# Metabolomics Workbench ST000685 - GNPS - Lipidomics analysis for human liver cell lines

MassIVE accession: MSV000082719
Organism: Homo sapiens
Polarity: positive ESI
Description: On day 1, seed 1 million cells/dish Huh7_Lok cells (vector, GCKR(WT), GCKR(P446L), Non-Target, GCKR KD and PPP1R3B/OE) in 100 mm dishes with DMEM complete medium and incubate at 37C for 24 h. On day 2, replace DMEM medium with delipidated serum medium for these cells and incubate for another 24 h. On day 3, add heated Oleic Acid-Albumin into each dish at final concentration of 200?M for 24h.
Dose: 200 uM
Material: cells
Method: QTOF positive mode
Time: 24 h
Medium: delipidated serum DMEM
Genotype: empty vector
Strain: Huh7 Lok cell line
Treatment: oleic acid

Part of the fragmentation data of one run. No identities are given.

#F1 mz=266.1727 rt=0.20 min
266.1713 / 999; 150.0251 / 368
149.0222 / 343; 165.0035 / 57
206.0889 / 51; 224.9730 / 36
196.9704 / 33; 249.1667 / 32
115.0741 / 30; 121.0276 / 30
224.0993 / 29; 231.1567 / 28
122.0286 / 28; 224.1390 / 27
192.9604 / 25; 164.9542 / 24
98.9762 / 23; 65.0412 / 20

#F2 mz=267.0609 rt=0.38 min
267.0609 / 999; 119.0460 / 87
62.9824 / 85; 223.0662 / 70
249.1174 / 63; 184.9813 / 61
188.9357 / 34; 249.1437 / 31
207.1059 / 29; 209.0772 / 11
206.9448 / 11; 98.9821 / 10
224.1323 / 7

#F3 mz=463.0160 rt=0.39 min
299.0085 / 999; 135.0021 / 631
463.0136 / 260; 217.0056 / 68
217.0802 / 60; 299.1210 / 56
381.0091 / 48; 283.0336 / 41
381.0863 / 36; 417.1350 / 32

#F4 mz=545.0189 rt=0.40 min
299.0088 / 999; 545.0190 / 724
135.0020 / 420; 463.0144 / 326
381.0118 / 118; 381.0875 / 91
268.9985 / 88; 217.0809 / 63
217.0048 / 62; 186.9949 / 56
283.0340 / 52; 433.0037 / 41
299.1208 / 35

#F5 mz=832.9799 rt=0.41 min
832.9820 / 999; 515.0081 / 597
268.9978 / 505; 433.0038 / 422
668.9763 / 244; 350.9999 / 107
750.9893 / 77; 186.9936 / 69
597.0117 / 53; 750.9012 / 40
360.9576 / 39; 802.8999 / 37
587.1755 / 36; 324.9048 / 35
344.9821 / 32; 580.8911 / 32
773.0004 / 31; 581.0374 / 29

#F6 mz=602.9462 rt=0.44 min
602.9441 / 999; 284.9736 / 784
438.9388 / 530; 202.9687 / 453
525.9013 / 200; 543.1766 / 183
269.0038 / 139; 186.9943 / 135
120.9657 / 127; 367.1464 / 100
543.1437 / 81; 515.0972 / 79
421.1974 / 72; 559.0747 / 62
274.9298 / 58; 366.9654 / 50
356.9475 / 49; 104.9931 / 45

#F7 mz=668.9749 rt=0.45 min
668.9786 / 999; 425.1393 / 329
409.1609 / 313; 268.9965 / 311
186.9951 / 196; 422.9611 / 171
433.0043 / 159; 586.9723 / 123
609.2173 / 120; 639.2294 / 105
667.1058 / 72; 160.9028 / 70
283.1218 / 70; 609.1303 / 68
351.0011 / 65; 136.9748 / 57
587.1459 / 50; 587.0057 / 50

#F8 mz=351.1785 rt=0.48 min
351.1781 / 999; 334.2133 / 426
186.9960 / 244; 268.9990 / 241
269.1309 / 105; 291.1584 / 102
333.2030 / 100; 292.1986 / 94
291.1153 / 63; 274.1433 / 61
104.9934 / 56; 201.0917 / 52
231.1400 / 42; 195.0960 / 38
149.0587 / 34; 334.2358 / 34
138.0658 / 32; 128.9578 / 31

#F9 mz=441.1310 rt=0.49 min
441.1318 / 999; 380.9515 / 51
407.1309 / 24; 359.0139 / 23
128.9554 / 23; 88.1166 / 15
144.9300 / 14; 222.9688 / 12
358.9657 / 8; 298.9537 / 7

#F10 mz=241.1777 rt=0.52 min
98.9747 / 999; 140.0009 / 481
180.9781 / 380; 241.1777 / 197
158.9975 / 101; 223.1648 / 99
159.0311 / 98; 198.9899 / 76
209.1187 / 65; 200.0589 / 53
158.0116 / 52; 164.0794 / 51
223.1289 / 48; 56.9661 / 43
181.0867 / 38; 145.1019 / 34
121.1002 / 34; 187.1487 / 32

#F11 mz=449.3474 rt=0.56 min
449.3484 / 999; 74.0974 / 215
376.2597 / 102; 393.0841 / 11

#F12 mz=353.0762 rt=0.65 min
353.0782 / 999; 335.2308 / 97
88.1133 / 49; 293.2048 / 41
289.2142 / 41; 321.2078 / 35
232.9647 / 29; 229.1183 / 29
183.1204 / 26; 293.1046 / 25
251.1142 / 23; 317.2441 / 9
